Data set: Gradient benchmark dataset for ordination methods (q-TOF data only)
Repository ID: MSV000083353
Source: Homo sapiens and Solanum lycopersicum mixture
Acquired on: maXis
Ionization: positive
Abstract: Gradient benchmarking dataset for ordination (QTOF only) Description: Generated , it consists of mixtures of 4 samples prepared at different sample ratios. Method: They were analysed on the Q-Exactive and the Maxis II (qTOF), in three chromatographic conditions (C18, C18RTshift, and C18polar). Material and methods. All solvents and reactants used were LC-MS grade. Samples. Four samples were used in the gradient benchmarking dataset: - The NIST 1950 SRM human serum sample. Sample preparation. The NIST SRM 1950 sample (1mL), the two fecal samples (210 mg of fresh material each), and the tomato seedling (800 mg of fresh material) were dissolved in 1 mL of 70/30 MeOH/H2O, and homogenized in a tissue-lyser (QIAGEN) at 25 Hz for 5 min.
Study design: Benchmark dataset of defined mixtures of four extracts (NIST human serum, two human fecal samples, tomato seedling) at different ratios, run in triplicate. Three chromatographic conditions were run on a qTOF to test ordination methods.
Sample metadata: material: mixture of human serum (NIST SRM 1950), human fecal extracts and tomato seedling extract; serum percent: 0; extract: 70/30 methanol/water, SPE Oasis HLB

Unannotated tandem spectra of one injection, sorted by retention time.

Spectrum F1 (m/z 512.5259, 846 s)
95.0855 0.074 | 226.2565 0.120 | 228.2305 0.068 | 240.2646 0.125 | 242.2492 0.726 | 243.2529 0.102 | 252.2700 0.829 | 253.2756 0.166 | 264.2671 0.071 | 270.2286 0.069 | 270.2792 1.000 | 271.2840 0.270 | 274.2822 0.080 | 283.2632 0.120 | 288.2924 0.112 | 476.4822 0.092 | 494.4911 0.924 | 495.4995 0.387.

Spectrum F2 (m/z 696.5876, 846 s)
147.1166 0.117 | 158.0810 0.131 | 173.1362 0.116 | 175.1478 0.207 | 201.1618 0.285 | 203.1396 0.101 | 215.1846 0.165 | 229.1601 0.123 | 239.1777 0.106 | 243.2135 0.094 | 321.2545 0.168 | 339.2686 0.550 | 340.2797 0.095 | 414.3021 1.000 | 415.3047 0.149 | 427.2510 0.092 | 669.4793 0.231 | 693.4899 0.090.

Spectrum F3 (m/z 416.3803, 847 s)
119.0847 0.054 | 122.0740 0.035 | 150.0679 0.190 | 151.0744 1.000 | 152.0807 0.121 | 163.0729 0.052 | 191.1082 0.306 | 192.1071 0.066.

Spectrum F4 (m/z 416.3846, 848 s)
123.0800 0.030 | 150.0673 0.259 | 151.0749 1.000 | 152.0811 0.144 | 164.0849 0.031 | 177.0898 0.057 | 191.1061 0.208 | 205.1232 0.035.

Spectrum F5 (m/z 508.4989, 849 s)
107.0834 0.051 | 224.2372 0.400 | 225.2387 0.175 | 236.2364 1.000 | 237.2420 0.226 | 242.2545 0.089 | 252.2699 0.123 | 254.2488 0.159 | 255.2545 0.053 | 270.2823 0.072.

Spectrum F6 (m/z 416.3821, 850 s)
123.0795 0.039 | 150.0669 0.182 | 151.0749 1.000 | 152.0802 0.137 | 177.0912 0.055 | 191.1063 0.230 | 192.1094 0.032.

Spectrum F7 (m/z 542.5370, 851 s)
95.0851 0.035 | 219.2132 0.046 | 240.2665 0.185 | 241.2726 0.039 | 251.0028 0.040 | 252.2686 0.809 | 253.2718 0.111 | 254.2494 0.051 | 256.2660 0.090 | 266.2477 0.037 | 270.2789 1.000 | 271.2837 0.152 | 272.2602 0.158 | 495.2538 0.045 | 506.4925 0.138 | 507.4936 0.043 | 524.5071 0.693 | 525.5101 0.283.

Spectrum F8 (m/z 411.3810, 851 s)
97.0636 0.563 | 109.0639 1.000 | 109.1027 0.142 | 111.1125 0.080 | 121.0998 0.088 | 133.1037 0.082 | 137.1309 0.114 | 147.1173 0.184 | 149.1304 0.100 | 159.1143 0.093 | 163.1104 0.079 | 163.1491 0.093 | 173.1355 0.102 | 187.1465 0.121 | 189.1626 0.086 | 201.1635 0.120 | 299.2429 0.082 | 313.2509 0.125.

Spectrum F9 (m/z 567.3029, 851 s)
281.2956 0.141 | 282.2796 1.000 | 283.2834 0.203 | 299.3065 0.164 | 300.3037 0.035 | 309.3288 0.090 | 310.3108 0.781 | 311.3128 0.208 | 327.3352 0.191 | 328.3378 0.030 | 438.3501 0.043.

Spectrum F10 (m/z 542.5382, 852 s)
95.0848 0.036 | 109.1004 0.054 | 240.2693 0.172 | 252.2685 0.933 | 253.2719 0.154 | 254.2472 0.047 | 256.2633 0.031 | 270.2800 1.000 | 271.2817 0.181 | 272.2604 0.257 | 506.4924 0.104 | 507.4948 0.048 | 524.5020 0.795 | 525.5043 0.280 | 526.5090 0.049.

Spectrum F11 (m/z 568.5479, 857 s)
95.0910 0.037 | 169.0423 0.043 | 252.2707 0.278 | 253.2740 0.045 | 264.2701 1.000 | 265.2726 0.177 | 281.2985 0.138 | 282.2812 0.882 | 283.2814 0.275 | 284.2914 0.062 | 299.3045 0.116 | 300.3112 0.095 | 309.3215 0.053 | 310.3111 0.506 | 311.3133 0.283 | 312.3171 0.050 | 327.3347 0.096 | 328.3427 0.044.

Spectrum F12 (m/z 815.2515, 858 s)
167.0569 0.304 | 221.0824 0.192 | 225.0414 0.299 | 239.0950 0.746 | 240.0975 0.222 | 281.0522 0.136 | 285.0088 0.406 | 286.0099 0.138 | 299.0617 0.857 | 300.0627 0.161 | 344.9731 0.112 | 355.0709 1.000 | 356.0701 0.359 | 357.0678 0.215 | 359.0281 0.462 | 373.0688 0.141 | 415.0385 0.149 | 418.9910 0.132.
